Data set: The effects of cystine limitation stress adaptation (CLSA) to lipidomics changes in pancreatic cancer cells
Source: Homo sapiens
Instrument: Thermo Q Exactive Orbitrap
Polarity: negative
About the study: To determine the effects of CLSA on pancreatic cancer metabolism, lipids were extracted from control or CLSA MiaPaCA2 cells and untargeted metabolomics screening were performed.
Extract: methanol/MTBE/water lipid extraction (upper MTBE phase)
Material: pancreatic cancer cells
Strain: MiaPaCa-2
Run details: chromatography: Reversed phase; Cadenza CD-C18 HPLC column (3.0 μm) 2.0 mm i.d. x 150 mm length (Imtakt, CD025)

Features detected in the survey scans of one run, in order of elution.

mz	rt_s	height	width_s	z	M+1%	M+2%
318.1280	1076	1.3e5	27	-	-	-
299.1504	1076	8.3e4	18	-	-	-
149.0254	1076	7.2e4	26	-	-	-
159.1036	1076	5.8e4	22	-	-	-
674.4810	1078	4.5e5	12	-	-	-
481.4268	1078	3.6e5	23	1	28	-
226.9954	1078	2.1e5	20	-	-	-
273.0168	1078	2.1e5	39	-	-	-
417.1772	1078	1.6e5	18	-	-	-
217.1086	1078	1.5e5	19	-	-	-
158.9764	1078	1.4e5	12	-	-	-
245.0670	1078	1.3e5	22	-	-	-
176.9988	1078	1.2e5	35	-	-	-
476.8766	1078	1.1e5	18	-	-	-
197.0826	1078	1.1e5	19	-	-	-
421.2085	1078	9.1e4	15	-	-	-
871.5404	1081	3.7e5	19	1	42	-
760.5535	1081	3.7e5	12	1	43	-
247.0825	1081	3.3e5	25	-	-	-
245.1032	1081	2.7e5	33	-	-	-
331.1404	1081	2.3e5	18	-	-	-
287.1138	1081	2.3e5	32	-	-	-
333.1558	1081	2.1e5	25	-	-	-
229.1086	1081	1.9e5	27	-	-	-
407.1928	1081	1.9e5	19	-	-	-
162.9833	1081	1.7e5	18	-	-	-
275.1138	1081	1.7e5	22	-	-	-
209.0049	1081	1.6e5	23	-	-	-
259.0824	1081	1.6e5	32	-	-	-
257.9394	1081	1.5e5	21	-	-	-
305.0234	1081	1.4e5	35	-	-	-
283.1189	1081	1.4e5	32	-	-	-
255.0877	1081	1.4e5	39	-	-	-
213.1503	1081	1.4e5	21	-	-	-
447.2243	1081	1.3e5	21	-	-	-
185.0464	1081	1.3e5	21	-	-	-
433.1722	1081	1.3e5	23	-	-	-
475.2189	1081	1.2e5	26	-	-	-
253.1448	1081	1.1e5	23	-	-	-
491.2140	1081	1.1e5	19	-	-	-
287.1504	1081	9.7e4	21	-	-	-
389.1458	1081	9.2e4	26	-	-	-
339.0089	1081	5.5e4	12	-	-	-
435.1879	1085	2.7e5	24	-	-	-
391.1617	1085	2.4e5	32	-	-	-
389.1822	1085	2.2e5	34	-	-	-
315.1453	1085	2.2e5	29	-	-	-
213.0775	1085	2.2e5	44	-	-	-
239.0930	1085	1.9e5	16	-	-	-
169.0879	1085	1.9e5	21	-	-	-
349.1508	1085	1.8e5	25	-	-	-
344.9794	1085	1.5e5	33	-	-	-
479.2137	1085	1.5e5	19	-	-	-
169.0515	1085	1.5e5	35	-	-	-
477.2347	1085	1.4e5	22	-	-	-
537.2552	1085	1.3e5	12	-	-	-
519.2452	1085	1.3e5	12	-	-	-
276.9919	1085	1.1e5	35	-	-	-
205.0724	1085	1.1e5	25	-	-	-
447.1881	1085	1.1e5	32	-	-	-
243.0876	1088	2.1e5	25	-	-	-
405.1772	1088	2.0e5	38	-	-	-
748.5308	1088	1.9e5	15	-	-	-
864.5817	1088	1.9e5	21	-	-	-
241.1451	1088	1.6e5	13	-	-	-
405.0174	1088	1.5e5	25	-	-	-
203.0568	1088	1.4e5	35	-	-	-
469.0297	1088	8.1e4	33	-	-	-
920.5684	1094	4.5e5	11	-	-	-
695.4699	1097	4.3e5	13	-	-	-
811.5373	1101	3.5e5	12	-	-	-
231.0879	1107	5.1e5	8	-	-	-
289.1295	1111	4.7e5	42	-	-	-
143.0723	1111	4.2e5	18	-	-	-
896.5684	1120	2.7e5	11	-	-	-
171.1036	1131	1.8e5	24	-	-	-
305.1244	1135	2.9e5	18	-	-	-
273.0982	1138	4.1e5	16	-	-	-
303.1092	1138	1.5e5	12	-	-	-
215.0931	1141	4.5e5	25	-	-	-
234.1586	1141	4.0e5	16	-	-	-
273.1344	1141	3.6e5	35	-	-	-
896.5690	1143	3.1e5	12	-	-	-
900.5743	1143	2.0e5	12	-	-	-
199.0984	1143	1.8e5	16	-	-	-
244.9858	1147	2.1e5	26	-	-	-
226.9956	1147	1.4e5	24	-	-	-
158.9764	1149	3.1e5	13	-	-	-
143.0360	1149	1.9e5	27	-	-	-
173.0100	1151	2.0e5	11	-	-	-
171.0673	1154	6.0e5	27	-	-	-
816.6214	1154	3.1e5	9	-	-	-
817.5242	1162	2.3e5	21	-	-	-
171.1037	1164	1.9e5	11	-	-	-
850.5648	1167	2.8e5	23	-	-	-
199.0984	1171	3.9e5	40	-	-	-
183.0670	1171	2.2e5	17	-	-	-
269.2123	1174	2.4e5	15	-	-	-
479.2136	1174	1.8e5	26	-	-	-
239.0929	1174	1.3e5	23	-	-	-
